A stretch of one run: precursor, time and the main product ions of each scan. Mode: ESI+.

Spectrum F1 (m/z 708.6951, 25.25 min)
VERY STRONG (>50%): m/z 632.6642 / 650.6725
STRONG (15-50%): m/z 690.5984
MEDIUM (4-15%): m/z 411.3383 / 523.3318 / 648.4658 / 649.7134 / 663.4498 / 689.6613 / 691.5646
WEAK (<4%): m/z 409.2526 / 533.5378 / 651.7383 / 672.5057 / 679.8798

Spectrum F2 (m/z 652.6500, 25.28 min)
VERY STRONG (>50%): m/z 634.6483
STRONG (15-50%): m/z 298.3096 / 309.2786
MEDIUM (4-15%): m/z 265.2719 / 280.2994 / 282.3147 / 284.2941 / 316.3197 / 354.3734 / 368.3891 / 616.6371
WEAK (<4%): m/z 109.1001 / 264.2692 / 266.2881 / 268.2990 / 282.2796 / 426.8038 / 574.3221 / 630.2694

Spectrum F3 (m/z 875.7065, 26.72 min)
VERY STRONG (>50%): m/z 595.4766 / 621.5296
MEDIUM (4-15%): m/z 573.5306 / 593.5127 / 596.4091 / 597.4760 / 599.4791 / 622.4840

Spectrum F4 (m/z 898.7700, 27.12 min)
VERY STRONG (>50%): m/z 576.5743 / 577.5675 / 881.8339
STRONG (15-50%): m/z 575.5968 / 578.5717 / 624.5436 / 625.5704 / 880.8511
MEDIUM (4-15%): m/z 579.5721 / 599.6523 / 600.6543 / 601.5790 / 863.8165
WEAK (<4%): m/z 287.2381 / 288.3089 / 314.2814 / 598.5511 / 603.6157 / 623.5454 / 626.7336 / 627.6417

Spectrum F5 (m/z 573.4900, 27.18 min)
VERY STRONG (>50%): m/z 237.2148 / 263.2096 / 319.2470
STRONG (15-50%): m/z 135.1083 / 149.0974 / 219.2046 / 245.2520 / 311.2387 / 337.2817 / 481.4896 / 499.4833 / 517.4568
MEDIUM (4-15%): m/z 121.1371 / 133.1483 / 137.0972 / 147.1848 / 163.1404 / 175.1561 / 177.1478 / 189.1715 / 235.2777 / 261.2543 / 293.2978 / 301.3376 / 313.3346 / 317.2593 / 335.3214 / 555.5717

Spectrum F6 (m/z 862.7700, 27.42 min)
VERY STRONG (>50%): m/z 563.5487 / 564.5613 / 565.5252 / 603.5498 / 845.8111
STRONG (15-50%): m/z 562.5453 / 576.5405 / 577.5386 / 588.5499 / 589.5298 / 602.5656
MEDIUM (4-15%): m/z 561.5195 / 574.5293 / 575.5048 / 587.5659 / 590.5680 / 591.5500 / 601.5547 / 827.8245 / 844.9599
WEAK (<4%): m/z 578.6111 / 579.5751 / 605.5342

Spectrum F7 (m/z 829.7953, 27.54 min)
VERY STRONG (>50%): m/z 570.5463
STRONG (15-50%): m/z 523.4709
MEDIUM (4-15%): m/z 95.0851 / 109.1007 / 225.2207 / 272.2962
WEAK (<4%): m/z 111.1167 / 121.1011 / 123.1165 / 135.1167 / 299.2578

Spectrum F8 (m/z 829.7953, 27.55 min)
VERY STRONG (>50%): m/z 570.5782
STRONG (15-50%): m/z 523.5061
MEDIUM (4-15%): m/z 569.9721 / 812.7781
WEAK (<4%): m/z 571.2675

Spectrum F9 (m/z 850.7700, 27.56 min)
VERY STRONG (>50%): m/z 550.4949 / 551.4341 / 576.5739 / 577.5146 / 578.4792
STRONG (15-50%): m/z 549.5366 / 575.5885 / 579.4601 / 604.5209 / 833.7246
MEDIUM (4-15%): m/z 603.5209 / 605.5089 / 832.7909

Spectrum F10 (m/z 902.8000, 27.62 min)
VERY STRONG (>50%): m/z 602.6085 / 603.5654 / 885.8112
STRONG (15-50%): m/z 601.6564 / 604.5396 / 605.5262 / 884.8605
MEDIUM (4-15%): m/z 867.8062
WEAK (<4%): m/z 866.7489

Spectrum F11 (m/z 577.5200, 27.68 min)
VERY STRONG (>50%): m/z 239.2222 / 265.2224
STRONG (15-50%): m/z 263.2410 / 264.2243 / 313.2652 / 319.2705 / 320.2508 / 321.2459
MEDIUM (4-15%): m/z 121.0695 / 135.1118 / 137.0930 / 151.1489 / 161.1287 / 163.1287 / 165.1767 / 177.1642 / 221.2051 / 237.2015 / 240.2266 / 245.1295 / 246.2299 / 314.2646 / 339.3421 / 502.4775 / 503.4874
WEAK (<4%): m/z 266.2934 / 340.3958 / 521.5931

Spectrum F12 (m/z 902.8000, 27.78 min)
VERY STRONG (>50%): m/z 603.5446 / 885.8012
STRONG (15-50%): m/z 601.5475 / 602.5438 / 604.5641 / 605.5391 / 884.8777
MEDIUM (4-15%): m/z 577.5349 / 578.5178 / 579.5332 / 600.5551 / 628.5649 / 629.5568 / 867.8210
WEAK (<4%): m/z 599.5768 / 606.5753 / 607.5618 / 866.8305

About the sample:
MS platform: LTQ Velos ETD
Sample: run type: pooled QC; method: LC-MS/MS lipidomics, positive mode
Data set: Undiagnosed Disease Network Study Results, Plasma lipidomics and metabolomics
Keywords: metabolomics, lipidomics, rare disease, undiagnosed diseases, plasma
